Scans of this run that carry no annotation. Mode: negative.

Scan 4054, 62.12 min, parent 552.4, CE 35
203.9 : 12; 221.6 : 34; 325.9 : 10; 394.3 : 9; 424.4 : 9; 456.2 : 100; 457.3 : 10; 508.0 : 15; 509.3 : 7; 514.1 : 20; 516.3 : 68; 517.5 : 8; 534.0 : 46; 534.8 : 15

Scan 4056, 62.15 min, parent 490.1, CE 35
394.2 : 2; 418.7 : 3; 421.7 : 4; 436.2 : 3; 443.4 : 7; 451.9 : 2; 454.3 : 100; 455.3 : 5; 469.1 : 3; 472.3 : 11

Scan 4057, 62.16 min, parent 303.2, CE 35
241.1 : 5; 259.2 : 3; 285.2 : 100

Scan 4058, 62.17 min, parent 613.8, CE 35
294.4 : 27; 327.5 : 47; 426.4 : 25; 460.6 : 22; 488.3 : 41; 505.9 : 25; 516.7 : 43; 546.3 : 25; 567.4 : 69; 569.8 : 44; 594.9 : 64; 595.7 : 88; 599.1 : 22; 605.1 : 100

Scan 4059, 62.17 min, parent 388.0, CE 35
293.0 : 4; 325.4 : 6; 327.3 : 3; 341.1 : 6; 342.1 : 5; 343.3 : 3; 344.3 : 3; 345.1 : 8; 349.5 : 6; 350.3 : 72; 351.2 : 19; 352.2 : 100; 369.3 : 45; 370.2 : 19

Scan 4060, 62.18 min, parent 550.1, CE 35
201.8 : 9; 219.9 : 43; 278.7 : 6; 444.2 : 5; 454.3 : 100; 473.0 : 7; 478.4 : 8; 493.4 : 6; 496.2 : 7; 503.4 : 11; 504.1 : 6; 512.3 : 6; 514.1 : 46; 532.1 : 24

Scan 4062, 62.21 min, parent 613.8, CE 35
346.3 : 51; 381.5 : 27; 411.4 : 33; 513.4 : 38; 523.7 : 25; 525.3 : 32; 539.4 : 42; 567.1 : 92; 568.0 : 45; 573.5 : 98; 574.9 : 27; 577.7 : 74; 595.2 : 100; 596.1 : 31

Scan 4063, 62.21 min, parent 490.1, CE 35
394.2 : 6; 406.0 : 2; 443.1 : 6; 444.0 : 6; 452.0 : 3; 454.3 : 100; 455.2 : 3; 472.2 : 8

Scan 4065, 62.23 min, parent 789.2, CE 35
259.2 : 21; 283.1 : 19; 417.2 : 51; 630.1 : 51; 643.0 : 24; 682.1 : 22; 698.4 : 42; 701.2 : 73; 742.3 : 19; 743.2 : 80; 752.5 : 35; 762.1 : 42; 770.5 : 25; 771.4 : 100

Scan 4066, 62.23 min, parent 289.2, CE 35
245.1 : 3; 271.3 : 100; 273.3 : 3

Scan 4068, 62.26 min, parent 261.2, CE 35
243.1 : 100; 245.2 : 3

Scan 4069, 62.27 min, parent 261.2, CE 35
244.1 : 100

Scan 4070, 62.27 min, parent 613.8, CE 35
352.9 : 34; 357.4 : 33; 381.2 : 44; 419.0 : 23; 537.2 : 28; 546.0 : 69; 567.1 : 38; 568.0 : 62; 569.4 : 27; 581.8 : 41; 593.1 : 21; 595.1 : 100; 595.9 : 24; 596.9 : 22

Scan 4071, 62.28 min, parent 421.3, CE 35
205.2 : 10; 235.1 : 13; 299.2 : 19; 325.4 : 37; 339.3 : 12; 357.4 : 59; 374.6 : 17; 375.3 : 19; 384.2 : 34; 385.2 : 38; 386.2 : 67; 403.1 : 100; 406.8 : 10; 421.0 : 15

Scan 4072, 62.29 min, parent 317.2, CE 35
239.3 : 2; 249.0 : 2; 255.2 : 2; 273.1 : 3; 281.2 : 13; 299.2 : 100

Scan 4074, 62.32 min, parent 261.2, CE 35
243.1 : 100; 245.2 : 2

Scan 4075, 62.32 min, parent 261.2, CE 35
243.5 : 5; 244.1 : 100; 244.9 : 3; 246.2 : 3

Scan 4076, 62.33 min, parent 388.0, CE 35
305.9 : 6; 312.1 : 7; 325.4 : 6; 330.9 : 6; 341.2 : 9; 343.2 : 6; 344.0 : 7; 345.1 : 13; 350.2 : 95; 351.2 : 27; 352.1 : 100; 369.3 : 55; 370.0 : 17; 370.8 : 10

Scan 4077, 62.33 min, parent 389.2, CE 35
275.1 : 12; 293.0 : 8; 301.2 : 10; 315.4 : 13; 331.0 : 15; 343.2 : 28; 345.1 : 8; 351.0 : 25; 352.1 : 31; 353.2 : 44; 353.9 : 10; 360.7 : 11; 371.2 : 100; 373.3 : 9

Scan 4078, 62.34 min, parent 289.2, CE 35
271.2 : 100; 272.0 : 2

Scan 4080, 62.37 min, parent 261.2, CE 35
243.2 : 100; 245.2 : 2

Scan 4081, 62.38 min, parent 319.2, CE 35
241.2 : 7; 257.3 : 13; 259.2 : 2; 273.0 : 4; 275.0 : 7; 283.2 : 8; 285.1 : 3; 299.3 : 3; 301.2 : 100

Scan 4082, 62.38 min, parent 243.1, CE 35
74.8 : 7; 92.8 : 8; 129.0 : 10; 174.9 : 10; 181.2 : 13; 183.2 : 37; 197.1 : 7; 199.1 : 74; 201.8 : 5; 207.1 : 8; 215.1 : 5; 225.1 : 95; 226.0 : 22; 227.1 : 100

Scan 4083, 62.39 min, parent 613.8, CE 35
452.4 : 37; 518.1 : 70; 529.9 : 39; 540.5 : 49; 565.0 : 48; 567.4 : 44; 569.7 : 69; 577.0 : 46; 578.3 : 68; 586.9 : 37; 595.1 : 100; 595.8 : 71; 599.0 : 46; 605.3 : 80

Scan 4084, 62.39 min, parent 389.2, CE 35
261.1 : 7; 289.3 : 8; 293.0 : 16; 309.2 : 8; 311.2 : 7; 331.0 : 21; 332.1 : 11; 343.3 : 34; 351.0 : 21; 352.0 : 20; 353.1 : 46; 355.6 : 8; 371.3 : 100; 373.5 : 8

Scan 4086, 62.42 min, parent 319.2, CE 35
241.3 : 9; 257.3 : 9; 274.9 : 6; 283.2 : 7; 301.2 : 100; 305.0 : 3

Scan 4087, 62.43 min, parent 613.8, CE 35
374.6 : 15; 413.5 : 20; 473.2 : 34; 524.0 : 23; 532.9 : 14; 539.0 : 16; 545.1 : 27; 553.3 : 16; 567.5 : 47; 578.9 : 100; 582.6 : 21; 583.9 : 24; 595.8 : 15; 605.8 : 27

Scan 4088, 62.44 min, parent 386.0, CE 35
233.6 : 2; 298.5 : 2; 327.3 : 4; 340.3 : 4; 341.2 : 3; 343.8 : 3; 350.0 : 100; 353.2 : 2; 367.3 : 17; 368.4 : 5; 370.3 : 3

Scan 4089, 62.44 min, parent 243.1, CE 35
74.9 : 5; 92.8 : 12; 127.3 : 6; 128.9 : 4; 175.1 : 5; 181.2 : 42; 182.2 : 35; 183.1 : 22; 199.2 : 66; 207.1 : 6; 215.1 : 4; 225.1 : 100; 226.1 : 42; 227.2 : 55

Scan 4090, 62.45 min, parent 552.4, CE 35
204.0 : 15; 222.0 : 73; 330.0 : 11; 456.2 : 100; 457.1 : 20; 506.0 : 38; 507.2 : 30; 508.2 : 13; 514.0 : 41; 516.1 : 90; 534.4 : 58; 535.1 : 33; 538.6 : 20; 544.0 : 27

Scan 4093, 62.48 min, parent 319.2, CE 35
241.2 : 14; 257.3 : 9; 273.1 : 4; 275.1 : 4; 283.2 : 5; 285.4 : 2; 301.2 : 100

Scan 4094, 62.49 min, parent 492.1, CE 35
241.1 : 2; 345.0 : 3; 351.3 : 2; 399.3 : 2; 424.2 : 2; 429.0 : 2; 445.3 : 29; 446.2 : 24; 454.2 : 36; 456.2 : 100; 459.3 : 4; 473.3 : 3; 474.1 : 4; 474.9 : 4

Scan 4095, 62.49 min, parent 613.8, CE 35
310.8 : 12; 325.1 : 9; 370.1 : 6; 383.4 : 8; 517.2 : 11; 541.0 : 8; 566.9 : 16; 569.3 : 32; 590.4 : 9; 591.8 : 43; 595.5 : 53; 596.3 : 27; 598.9 : 13; 604.6 : 100

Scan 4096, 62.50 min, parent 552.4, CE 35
203.7 : 21; 221.8 : 52; 456.3 : 100; 457.4 : 17; 506.6 : 20; 511.2 : 11; 514.3 : 32; 515.2 : 12; 516.2 : 58; 517.3 : 10; 524.8 : 16; 534.1 : 28; 535.2 : 14; 538.4 : 14

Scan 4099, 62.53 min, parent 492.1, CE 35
180.7 : 3; 384.6 : 2; 420.3 : 3; 431.4 : 3; 445.0 : 4; 445.6 : 27; 446.4 : 14; 448.6 : 2; 454.3 : 38; 455.2 : 7; 456.2 : 100; 473.6 : 4; 474.5 : 3; 475.5 : 3

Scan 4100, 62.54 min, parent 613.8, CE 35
319.4 : 32; 333.2 : 100; 368.9 : 52; 455.1 : 25; 465.3 : 27; 493.4 : 30; 517.0 : 54; 524.0 : 24; 525.0 : 41; 569.9 : 57; 578.1 : 24; 579.8 : 42; 595.1 : 58; 596.6 : 52

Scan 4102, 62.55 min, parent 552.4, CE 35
203.8 : 8; 221.9 : 62; 456.3 : 42; 480.2 : 13; 483.8 : 8; 506.7 : 10; 510.4 : 9; 514.4 : 9; 516.1 : 100; 517.5 : 9; 525.1 : 14; 532.1 : 9; 537.1 : 14; 543.8 : 9

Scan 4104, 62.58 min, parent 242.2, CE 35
181.1 : 79; 224.5 : 11; 225.2 : 100

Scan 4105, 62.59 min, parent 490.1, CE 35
363.5 : 2; 429.3 : 2; 443.3 : 4; 444.2 : 10; 446.1 : 5; 452.1 : 4; 454.2 : 100; 471.3 : 6

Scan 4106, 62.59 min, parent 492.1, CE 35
234.9 : 4; 351.3 : 5; 364.2 : 6; 377.7 : 4; 401.3 : 3; 418.2 : 3; 437.7 : 3; 445.4 : 40; 446.6 : 13; 454.2 : 55; 455.7 : 35; 456.4 : 100; 457.2 : 11; 473.6 : 6

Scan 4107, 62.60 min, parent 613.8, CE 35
259.0 : 100; 282.1 : 88; 351.2 : 72; 454.3 : 57; 518.0 : 61; 567.4 : 80; 568.3 : 45; 570.1 : 42; 576.4 : 79; 583.5 : 88; 590.7 : 94; 594.8 : 48; 596.1 : 93; 598.8 : 50

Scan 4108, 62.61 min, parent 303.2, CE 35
223.3 : 3; 258.9 : 2; 285.2 : 100

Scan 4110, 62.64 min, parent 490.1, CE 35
326.0 : 3; 395.2 : 3; 417.4 : 2; 423.8 : 2; 443.7 : 7; 444.4 : 4; 446.2 : 4; 447.2 : 3; 452.3 : 3; 453.3 : 3; 454.2 : 100; 455.3 : 9; 472.0 : 4; 472.6 : 4

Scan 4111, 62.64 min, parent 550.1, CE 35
201.8 : 17; 219.9 : 82; 338.5 : 8; 351.7 : 9; 454.2 : 100; 460.3 : 15; 477.7 : 6; 487.4 : 10; 492.9 : 7; 504.2 : 13; 506.2 : 13; 511.1 : 9; 514.2 : 50; 541.8 : 10

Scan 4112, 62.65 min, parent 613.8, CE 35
467.2 : 24; 492.4 : 46; 499.0 : 30; 515.0 : 24; 518.3 : 57; 550.0 : 24; 565.7 : 75; 567.1 : 27; 568.1 : 82; 575.0 : 39; 577.6 : 31; 590.6 : 44; 595.3 : 100; 596.5 : 24

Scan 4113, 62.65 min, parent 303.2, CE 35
206.9 : 2; 258.9 : 4; 285.2 : 100; 287.2 : 3

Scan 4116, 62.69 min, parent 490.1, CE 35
444.3 : 10; 445.6 : 2; 452.1 : 4; 454.2 : 100; 471.1 : 3; 472.3 : 5; 473.0 : 5

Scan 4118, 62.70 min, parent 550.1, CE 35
201.9 : 25; 217.0 : 9; 219.9 : 84; 228.9 : 11; 414.3 : 10; 454.3 : 100; 460.4 : 24; 471.4 : 21; 478.2 : 20; 503.9 : 13; 506.2 : 47; 514.1 : 85; 531.2 : 10; 532.0 : 27

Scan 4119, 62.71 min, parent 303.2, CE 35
259.0 : 3; 285.2 : 100; 287.2 : 4

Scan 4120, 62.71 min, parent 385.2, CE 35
195.0 : 4; 197.2 : 4; 277.0 : 5; 311.4 : 6; 315.2 : 5; 317.1 : 7; 327.1 : 6; 328.4 : 5; 339.2 : 22; 340.7 : 22; 341.7 : 4; 349.1 : 17; 350.2 : 14; 367.2 : 100

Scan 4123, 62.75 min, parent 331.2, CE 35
216.9 : 3; 235.0 : 11; 268.6 : 3; 269.4 : 3; 285.1 : 3; 295.2 : 20; 311.0 : 3; 313.3 : 100; 314.3 : 3; 315.3 : 3; 316.7 : 2

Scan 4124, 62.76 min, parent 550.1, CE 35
201.9 : 9; 219.8 : 35; 322.9 : 13; 337.1 : 7; 386.1 : 11; 454.3 : 100; 462.2 : 7; 476.4 : 7; 478.4 : 9; 504.5 : 18; 512.2 : 22; 513.0 : 11; 514.2 : 58; 540.6 : 8

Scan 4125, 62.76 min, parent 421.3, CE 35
165.0 : 14; 325.3 : 28; 329.2 : 24; 349.5 : 11; 353.0 : 7; 357.4 : 31; 375.3 : 37; 377.5 : 34; 385.4 : 100; 386.4 : 76; 392.2 : 10; 402.9 : 57; 403.9 : 13; 408.0 : 8

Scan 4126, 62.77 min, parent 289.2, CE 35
242.9 : 2; 245.2 : 3; 271.2 : 100

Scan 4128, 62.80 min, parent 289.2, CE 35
271.3 : 100

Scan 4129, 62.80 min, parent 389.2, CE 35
261.3 : 9; 292.9 : 8; 301.9 : 11; 303.3 : 6; 310.9 : 6; 326.5 : 5; 327.4 : 16; 343.2 : 42; 344.9 : 13; 353.3 : 23; 353.9 : 6; 371.4 : 100; 374.1 : 10; 389.1 : 7

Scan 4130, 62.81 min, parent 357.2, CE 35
229.4 : 4; 269.3 : 3; 273.0 : 4; 285.0 : 4; 299.1 : 6; 311.0 : 25; 313.1 : 6; 315.1 : 3; 321.4 : 9; 323.4 : 9; 339.2 : 100; 339.9 : 3; 341.5 : 14; 356.9 : 4

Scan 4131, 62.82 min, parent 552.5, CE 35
221.8 : 61; 405.0 : 22; 456.4 : 26; 514.3 : 100; 535.1 : 71

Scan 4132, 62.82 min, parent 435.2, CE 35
275.5 : 15; 310.9 : 13; 337.1 : 10; 353.3 : 16; 361.2 : 14; 367.2 : 14; 371.7 : 22; 381.1 : 21; 389.0 : 86; 392.0 : 11; 398.0 : 32; 399.6 : 86; 400.3 : 45; 417.1 : 100

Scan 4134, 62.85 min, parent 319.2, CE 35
241.1 : 10; 250.8 : 2; 257.1 : 10; 275.0 : 4; 283.3 : 10; 285.3 : 3; 301.2 : 100

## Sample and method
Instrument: LTQ-FT (Thermo Fisher Scientific)
Sample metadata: blank or medium control
Study: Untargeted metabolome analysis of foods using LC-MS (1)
